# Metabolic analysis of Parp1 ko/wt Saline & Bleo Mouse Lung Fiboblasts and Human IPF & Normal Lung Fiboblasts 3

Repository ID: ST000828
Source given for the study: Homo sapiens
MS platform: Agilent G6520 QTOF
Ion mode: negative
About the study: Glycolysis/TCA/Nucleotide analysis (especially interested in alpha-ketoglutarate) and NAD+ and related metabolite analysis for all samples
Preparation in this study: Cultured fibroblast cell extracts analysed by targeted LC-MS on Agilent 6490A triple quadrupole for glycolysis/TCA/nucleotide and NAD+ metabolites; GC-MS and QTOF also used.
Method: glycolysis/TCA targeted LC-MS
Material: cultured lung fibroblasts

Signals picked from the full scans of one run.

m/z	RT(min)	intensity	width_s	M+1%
242.216	10.60	6.1e2	12	-
209.066	10.60	4.9e2	13	-
210.931	10.62	9.5e2	17	-
116.974	10.64	1.0e3	9	-
388.129	10.64	8.0e2	7	-
269.246	10.64	7.1e2	40	-
470.255	10.64	5.1e2	20	-
211.060	10.65	5.2e2	13	-
136.932	10.67	6.2e2	11	-
162.838	10.67	5.3e2	29	-
232.924	10.69	5.3e2	23	-
276.052	10.70	6.1e2	14	-
258.921	10.72	8.9e2	48	-
270.938	10.72	5.8e2	12	-
388.134	10.72	5.8e2	6	-
897.020	10.72	5.4e2	32	-
989.018	10.72	4.9e2	9	-
277.049	10.74	5.8e2	11	-
138.020	10.75	5.8e2	6	-
181.005	10.77	5.3e2	6	-
271.088	10.80	5.8e2	15	-
286.100	10.80	5.7e2	8	-
1080.008	10.82	6.8e2	127	-
195.031	10.84	6.5e2	29	-
262.059	10.84	6.1e2	29	-
116.073	10.84	5.8e2	44	-
281.245	10.85	7.8e2	8	-
138.017	10.85	5.0e2	8	-
339.031	10.87	7.3e2	13	-
137.034	10.89	6.0e2	14	-
192.957	10.90	6.6e2	43	-
423.089	10.92	7.8e2	21	-
177.038	10.94	6.5e2	13	-
470.255	10.94	5.3e2	6	-
271.083	10.95	6.0e2	24	-
174.953	10.95	5.8e2	7	-
882.025	10.97	5.2e2	19	-
116.926	10.97	5.2e2	4	-
311.168	10.99	5.7e2	9	-
417.070	10.99	5.7e2	15	-
277.050	10.99	5.2e2	14	-
253.213	11.02	7.2e2	9	-
387.020	11.02	6.4e2	36	-
142.019	11.02	6.3e2	19	-
121.033	11.04	1.1e3	9	-
325.016	11.04	8.7e2	54	-
709.948	11.04	6.0e2	9	-
1007.992	11.05	7.5e2	17	-
195.810	11.07	8.0e2	35	-
160.840	11.09	6.7e2	33	-
435.087	11.09	6.5e2	5	-
116.929	11.12	5.1e2	14	-
884.005	11.12	5.0e2	31	-
755.983	11.14	1.0e3	161	-
317.091	11.14	5.7e2	22	-
725.528	11.14	5.0e2	19	-
486.253	11.14	5.0e2	5	-
311.166	11.15	5.4e2	9	-
316.064	11.17	7.5e2	7	-
276.047	11.19	7.3e2	13	-
388.128	11.19	6.4e2	26	-
305.026	11.19	6.2e2	7	-
277.045	11.19	6.0e2	11	-
115.039	11.19	4.8e2	51	-
388.133	11.20	7.9e2	26	-
235.178	11.20	6.2e2	14	-
129.051	11.22	5.2e2	6	-
709.937	11.22	5.0e2	21	-
223.022	11.23	7.7e2	12	-
693.969	11.23	6.5e2	65	-
142.021	11.23	5.8e2	16	-
437.090	11.25	9.8e2	18	-
121.034	11.25	8.5e2	7	-
177.040	11.25	7.2e2	8	-
130.087	11.25	6.9e2	87	-
271.083	11.25	5.3e2	20	-
347.090	11.27	6.8e2	18	-
262.057	11.27	5.7e2	10	-
176.987	11.27	5.5e2	17	-
242.218	11.28	5.1e2	11	-
197.806	11.30	1.1e3	125	-
113.020	11.30	4.9e2	11	-
317.095	11.30	4.9e2	9	-
250.040	11.32	8.7e2	30	-
232.922	11.32	6.4e2	18	-
208.072	11.33	8.3e2	10	-
195.030	11.33	7.9e2	20	-
177.034	11.33	6.3e2	6	-
339.028	11.33	5.8e2	19	-
909.054	11.33	5.4e2	82	-
305.022	11.35	8.9e2	27	-
982.396	11.35	7.2e2	6	-
470.253	11.35	7.0e2	26	-
897.014	11.35	4.9e2	7	-
325.018	11.37	7.2e2	9	-
329.090	11.37	6.8e2	56	-
435.087	11.37	5.9e2	7	-
162.838	11.37	5.2e2	13	-
423.094	11.38	9.0e2	86	-
199.169	11.43	6.7e2	17	-
